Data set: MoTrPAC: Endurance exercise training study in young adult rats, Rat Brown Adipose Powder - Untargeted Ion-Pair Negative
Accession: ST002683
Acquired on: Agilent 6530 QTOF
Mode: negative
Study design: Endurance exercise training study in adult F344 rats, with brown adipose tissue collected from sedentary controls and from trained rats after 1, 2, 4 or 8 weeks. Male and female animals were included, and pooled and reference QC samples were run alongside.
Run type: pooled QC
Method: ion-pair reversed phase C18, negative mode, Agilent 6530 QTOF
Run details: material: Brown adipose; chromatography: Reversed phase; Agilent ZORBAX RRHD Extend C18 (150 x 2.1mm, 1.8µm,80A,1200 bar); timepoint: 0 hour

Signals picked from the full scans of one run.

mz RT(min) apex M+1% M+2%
508.027 6.97 6.1e3 - -
423.026 6.99 1.0e4 - -
270.932 6.99 6.6e3 - -
310.101 6.99 4.8e3 - -
198.918 6.99 4.3e3 - -
328.997 6.99 2.6e3 - -
441.053 6.99 2.2e3 - -
110.986 7.00 6.2e3 - -
290.961 7.00 5.8e3 - -
259.022 7.00 5.6e3 - -
372.961 7.00 5.0e3 - -
446.097 7.00 4.1e3 - -
296.973 7.02 4.3e3 - -
368.154 7.02 3.5e3 - -
454.961 7.02 3.2e3 - -
465.982 7.02 2.7e3 - -
390.934 7.02 2.5e3 - -
378.976 7.02 2.3e3 - -
274.991 7.04 4.6e3 - -
350.108 7.04 4.5e3 - -
236.948 7.04 3.0e3 - -
134.895 7.04 2.9e3 - -
96.970 7.05 8.7e3 - -
253.010 7.05 4.6e3 - -
311.015 7.05 3.0e3 - -
117.930 7.05 2.4e3 - -
424.028 7.05 2.4e3 - -
335.011 7.05 2.4e3 - -
350.978 7.07 8.0e3 - -
229.012 7.07 7.5e3 - -
305.023 7.07 7.1e3 - -
100.934 7.07 4.9e3 - -
282.959 7.07 4.8e3 - -
346.297 7.07 4.6e3 - -
115.921 7.07 3.6e3 - -
242.966 7.07 2.4e3 - -
313.990 7.07 2.3e3 - -
422.999 7.08 1.2e4 - -
398.982 7.08 8.3e3 21 56
374.993 7.08 6.8e3 - -
358.947 7.08 6.0e3 - -
480.986 7.08 5.7e3 27 62
119.948 7.08 3.6e3 - -
514.982 7.08 3.6e3 - -
438.989 7.08 2.9e3 - -
301.979 7.08 2.6e3 - -
505.002 7.10 7.6e3 - -
587.004 7.10 3.0e3 - -
340.997 7.12 9.6e3 - -
957.970 7.12 9.0e3 - -
276.942 7.12 6.9e3 - -
463.013 7.12 6.8e3 - -
143.992 7.12 6.5e3 - -
132.924 7.12 6.5e3 - -
498.984 7.12 6.3e3 - -
387.026 7.12 5.7e3 - -
440.962 7.12 4.8e3 - -
456.995 7.12 4.6e3 - -
966.002 7.12 4.5e3 - -
356.995 7.12 4.3e3 - -
474.969 7.12 4.0e3 - -
392.965 7.12 3.9e3 - -
432.981 7.12 3.8e3 - -
318.974 7.12 3.7e3 - -
223.020 7.12 3.7e3 - -
434.950 7.12 3.7e3 - -
516.955 7.12 3.6e3 - -
522.964 7.12 3.5e3 - -
598.957 7.12 3.4e3 44 -
334.978 7.12 3.1e3 - -
425.975 7.12 3.0e3 - -
556.967 7.12 2.7e3 - -
580.989 7.12 2.7e3 - -
258.991 7.12 2.6e3 - -
469.030 7.12 2.4e3 - -
376.922 7.12 2.2e3 - -
316.980 7.13 7.2e3 - -
219.979 7.13 5.0e3 - -
243.028 7.13 4.5e3 - -
416.983 7.13 4.4e3 - -
714.164 7.13 3.8e3 29 -
401.043 7.13 3.2e3 - -
347.103 7.13 3.2e3 - -
1086.137 7.15 4.5e3 61 -
856.098 7.15 4.2e3 - -
726.041 7.15 4.1e3 - -
178.018 7.15 3.8e3 - -
721.062 7.15 3.7e3 - -
686.089 7.15 3.5e3 - -
328.938 7.15 2.6e3 - -
796.072 7.15 2.3e3 - -
892.119 7.17 8.7e3 33 -
576.030 7.17 8.4e3 - -
774.097 7.17 8.3e3 - -
969.184 7.17 4.5e3 39 -
951.608 7.17 3.7e3 65 -
906.135 7.17 3.3e3 - -
551.042 7.17 3.3e3 - -
963.153 7.17 2.4e3 51 -
832.097 7.17 2.4e3 - -
1013.133 7.18 8.5e3 - -
559.529 7.18 2.3e3 - -
99.119 7.20 3.3e3 - -
60.320 7.20 2.4e3 - -
982.152 7.22 1.0e4 41 -
356.059 7.22 6.4e3 - -
319.044 7.23 1.2e4 12 -
1012.631 7.23 9.1e3 48 -
620.053 7.23 2.4e3 64 -
698.078 7.25 1.0e4 30 38
1015.638 7.25 9.1e3 85 -
638.025 7.25 8.1e3 26 -
603.049 7.25 6.5e3 31 -
954.615 7.25 5.9e3 105 -
922.131 7.25 5.9e3 - -
673.091 7.25 5.0e3 77 -
578.025 7.25 4.5e3 - -
559.028 7.25 4.2e3 - -
962.597 7.25 3.6e3 83 -
820.090 7.25 3.6e3 - -
655.995 7.25 3.3e3 - -
943.623 7.25 2.9e3 85 -
681.075 7.25 2.9e3 66 -
778.041 7.25 2.6e3 - -
196.028 7.25 2.5e3 - -
960.591 7.25 2.5e3 68 -
657.989 7.25 2.3e3 - -
787.116 7.25 2.2e3 - -
782.060 7.27 1.2e4 28 -
720.055 7.27 1.2e4 28 -
726.041 7.27 4.4e3 - -
802.027 7.27 4.0e3 - -
1065.126 7.27 3.9e3 - -
1023.621 7.27 3.7e3 71 -
804.042 7.27 3.0e3 - -
793.171 7.27 2.9e3 38 -
826.107 7.27 2.6e3 - -
842.073 7.27 2.6e3 - -
902.090 7.27 2.5e3 - -
730.087 7.27 2.5e3 - -
880.032 7.27 2.3e3 - -
119.947 7.28 3.9e3 - -
829.082 7.28 2.4e3 - -
222.953 7.32 4.3e3 - -
237.952 7.32 4.1e3 - -
1023.102 7.32 2.8e3 - -
219.979 7.33 8.5e3 - -
385.039 7.33 4.0e3 - -
480.033 7.33 2.4e3 - -
225.928 7.33 2.4e3 - -
407.023 7.35 1.0e4 14 -
404.048 7.35 8.9e3 30 -
645.096 7.35 7.8e3 - -
344.026 7.35 4.8e3 - -
420.019 7.35 3.8e3 - -
429.006 7.35 3.6e3 - -
483.962 7.35 3.0e3 - -
507.977 7.35 2.7e3 - -
319.956 7.35 2.7e3 - -
343.997 7.35 2.5e3 - -
667.079 7.35 2.4e3 - -
143.992 7.37 9.3e3 - -
421.971 7.37 4.4e3 - -
343.970 7.37 3.3e3 - -
502.016 7.37 2.8e3 - -
508.030 7.37 2.7e3 - -
426.029 7.38 6.8e3 - -
383.984 7.38 3.6e3 - -
480.986 7.40 7.3e3 - -
358.949 7.40 6.2e3 - -
425.974 7.40 4.1e3 - -
301.982 7.40 3.9e3 - -
438.991 7.40 3.1e3 - -
364.962 7.40 2.6e3 - -
350.979 7.40 2.5e3 - -
518.951 7.40 2.5e3 - -
534.921 7.40 2.4e3 - -
514.973 7.40 2.3e3 - -
340.997 7.42 1.1e4 18 -
236.972 7.42 8.5e3 - -
498.985 7.42 6.7e3 27 -
276.943 7.42 6.3e3 - -
580.986 7.42 4.8e3 - -
392.966 7.42 4.8e3 - -
223.021 7.42 4.4e3 - -
218.007 7.42 4.0e3 - -
434.953 7.42 4.0e3 - -
176.990 7.42 3.9e3 - -
131.946 7.42 3.7e3 - -
258.993 7.42 2.9e3 - -
540.971 7.42 2.5e3 - -
622.972 7.42 2.5e3 - -
505.001 7.43 1.1e4 18 -
440.965 7.43 4.6e3 - -
522.970 7.43 3.8e3 - -
556.971 7.43 3.5e3 - -
173.014 7.43 3.3e3 - -
562.986 7.43 2.8e3 - -
494.942 7.43 2.7e3 - -
546.987 7.43 2.6e3 - -
429.012 7.43 2.4e3 - -
501.958 7.43 2.4e3 - -
491.006 7.43 2.4e3 - -
539.000 7.43 2.2e3 - -
258.991 7.43 2.2e3 - -
244.999 7.45 3.8e3 - -
328.059 7.45 3.8e3 - -
450.994 7.45 3.6e3 - -
119.036 7.45 2.6e3 - -
532.990 7.45 2.4e3 - -
478.982 7.45 2.3e3 - -
327.002 7.47 5.7e3 - -
169.013 7.47 5.2e3 - -
318.978 7.47 3.4e3 - -
680.961 7.47 2.3e3 - -
442.978 7.48 5.2e3 - -
466.987 7.48 2.9e3 - -
187.982 7.50 7.5e3 - -
113.023 7.50 6.6e3 - -
115.997 7.50 4.9e3 - -
425.001 7.50 4.6e3 - -
185.007 7.50 4.0e3 - -
271.012 7.50 2.9e3 - -
542.976 7.50 2.8e3 - -
160.963 7.50 2.5e3 - -
377.004 7.50 2.3e3 - -
288.985 7.50 2.3e3 - -
342.997 7.52 4.7e3 - -
85.028 7.52 3.9e3 - -
600.971 7.52 3.6e3 - -
157.012 7.52 3.2e3 - -
606.987 7.52 2.8e3 - -
260.993 7.52 2.2e3 - -
189.008 7.53 6.6e3 - -
464.999 7.53 5.0e3 - -
326.999 7.53 4.8e3 - -
458.987 7.53 4.7e3 - -
393.017 7.53 4.6e3 - -
213.002 7.53 4.1e3 - -
437.001 7.53 4.1e3 - -
476.103 7.53 3.6e3 - -
439.983 7.53 3.5e3 - -
75.010 7.53 2.8e3 - -
540.987 7.53 2.6e3 - -
328.939 7.53 2.5e3 - -
584.966 7.53 2.5e3 - -
578.988 7.53 2.3e3 - -
202.949 7.53 2.2e3 - -
87.010 7.55 1.2e4 - -
311.016 7.55 1.1e4 - -
313.991 7.55 8.0e3 - -
339.008 7.55 6.9e3 - -
459.029 7.55 6.2e3 - -
320.093 7.55 5.2e3 - -
413.083 7.55 4.9e3 - -
432.113 7.55 3.5e3 - -
435.086 7.55 3.4e3 - -
236.948 7.55 3.2e3 - -
197.007 7.55 3.0e3 - -
580.129 7.55 2.9e3 - -
421.010 7.55 2.8e3 - -
442.984 7.55 2.6e3 - -
211.002 7.55 2.6e3 - -
328.936 7.55 2.5e3 - -
171.988 7.57 6.5e3 - -
415.002 7.57 5.7e3 - -
408.995 7.57 4.3e3 - -
566.966 7.57 2.3e3 - -
342.075 7.57 2.2e3 - -
368.990 7.57 2.2e3 - -
348.972 7.58 2.9e3 - -
572.991 7.58 2.7e3 - -
400.982 7.60 4.6e3 - -
490.988 7.60 4.0e3 - -
340.120 7.60 3.9e3 - -
277.124 7.60 2.9e3 - -
518.953 7.62 2.4e3 - -
580.987 7.63 4.4e3 - -
261.030 7.63 2.7e3 - -
254.967 7.63 2.7e3 - -
310.203 7.63 2.5e3 - -
662.988 7.63 2.3e3 - -
510.941 7.63 2.3e3 - -
498.985 7.65 7.5e3 29 -
100.935 7.65 5.6e3 - -
301.982 7.65 3.4e3 - -
425.035 7.65 2.8e3 - -
343.033 7.65 2.5e3 - -
622.975 7.65 2.5e3 - -
132.925 7.67 1.1e4 - -
387.027 7.67 1.1e4 - -
398.982 7.67 1.0e4 - -
374.993 7.67 8.0e3 - -
115.922 7.67 6.1e3 - -
454.174 7.67 4.7e3 31 -
176.989 7.67 4.4e3 - -
390.144 7.67 3.9e3 - -
390.001 7.67 3.3e3 - -
119.948 7.67 3.2e3 - -
465.988 7.67 3.1e3 - -
188.018 7.67 3.0e3 - -
401.960 7.67 2.8e3 - -
574.957 7.67 2.2e3 - -
505.001 7.68 1.2e4 - -
480.986 7.68 9.1e3 20 46
316.980 7.68 8.0e3 - -
306.049 7.68 7.3e3 - -
587.003 7.68 5.6e3 30 -
469.030 7.68 5.1e3 - -
456.997 7.68 4.6e3 - -
507.978 7.68 3.8e3 - -
299.160 7.68 3.3e3 - -
472.147 7.68 2.9e3 - -
103.041 7.68 2.9e3 - -
356.994 7.68 2.5e3 - -
604.970 7.68 2.5e3 53 59
185.044 7.68 2.3e3 - -
640.944 7.68 2.3e3 - -
143.992 7.70 1.1e4 - -
219.979 7.70 8.2e3 - -
296.185 7.70 7.3e3 21 -
347.013 7.70 5.3e3 - -
378.100 7.70 5.1e3 - -
474.970 7.70 4.5e3 - -
434.951 7.70 4.4e3 - -
258.992 7.70 3.8e3 - -
598.958 7.70 3.6e3 36 -
483.962 7.70 3.4e3 - -
562.982 7.70 3.2e3 - -
334.980 7.70 3.2e3 - -
536.176 7.70 2.9e3 - -
524.979 7.70 2.7e3 - -
546.987 7.70 2.7e3 - -
476.961 7.70 2.7e3 - -
464.991 7.70 2.5e3 - -
277.182 7.70 2.5e3 - -
628.992 7.70 2.4e3 - -
375.148 7.70 2.4e3 - -
558.957 7.70 2.3e3 - -
400.078 7.70 2.3e3 - -
372.172 7.72 5.5e3 - -
440.966 7.72 5.0e3 - -
223.020 7.72 4.6e3 - -
383.985 7.72 4.3e3 - -
407.019 7.72 4.2e3 - -
545.015 7.72 3.7e3 - -
378.189 7.72 3.6e3 - -
99.927 7.72 3.2e3 - -
215.923 7.72 3.0e3 - -
478.984 7.72 2.8e3 - -
117.930 7.72 2.7e3 - -
220.991 7.72 2.5e3 - -
116.973 7.72 2.4e3 - -
201.907 7.72 2.2e3 - -
463.013 7.73 1.2e4 - -
416.982 7.73 6.6e3 - -
516.955 7.73 4.8e3 25 -
522.968 7.73 4.1e3 37 -
446.967 7.73 3.0e3 - -
538.998 7.73 2.8e3 - -
489.022 7.73 2.3e3 - -
358.949 7.75 5.3e3 - -
425.974 7.75 5.1e3 - -
343.970 7.75 4.0e3 - -
511.018 7.75 3.2e3 - -
540.973 7.75 2.9e3 - -
445.008 7.75 2.7e3 - -
520.989 7.75 2.5e3 - -
259.023 7.77 1.1e4 - -
344.000 7.77 5.6e3 - -
282.959 7.77 5.1e3 - -
363.007 7.77 3.6e3 - -
430.972 7.78 2.5e3 - -
276.942 7.80 7.1e3 - -
200.956 7.80 6.2e3 - -
512.969 7.80 4.6e3 - -
250.995 7.80 3.4e3 - -
285.933 7.80 3.0e3 - -
360.972 7.82 8.5e3 - -
445.951 7.82 3.7e3 - -
279.917 7.82 3.1e3 - -
181.948 7.82 2.9e3 - -
222.954 7.82 2.7e3 - -
530.933 7.82 2.4e3 - -
168.992 7.83 1.1e4 - -
253.969 7.83 8.2e3 - -
338.989 7.83 7.1e3 - -
361.920 7.83 2.5e3 - -
338.947 7.83 2.4e3 - -
326.982 7.83 2.3e3 - -
351.937 7.83 2.2e3 - -
268.915 7.85 3.0e3 - -
78.960 7.87 7.8e3 - -
599.986 7.87 4.0e3 26 -
526.925 7.87 2.3e3 - -
839.042 7.88 1.2e4 27 12
449.057 7.88 9.4e3 - -
511.037 7.88 7.4e3 - -
583.058 7.88 5.8e3 22 -
861.026 7.88 5.4e3 25 16
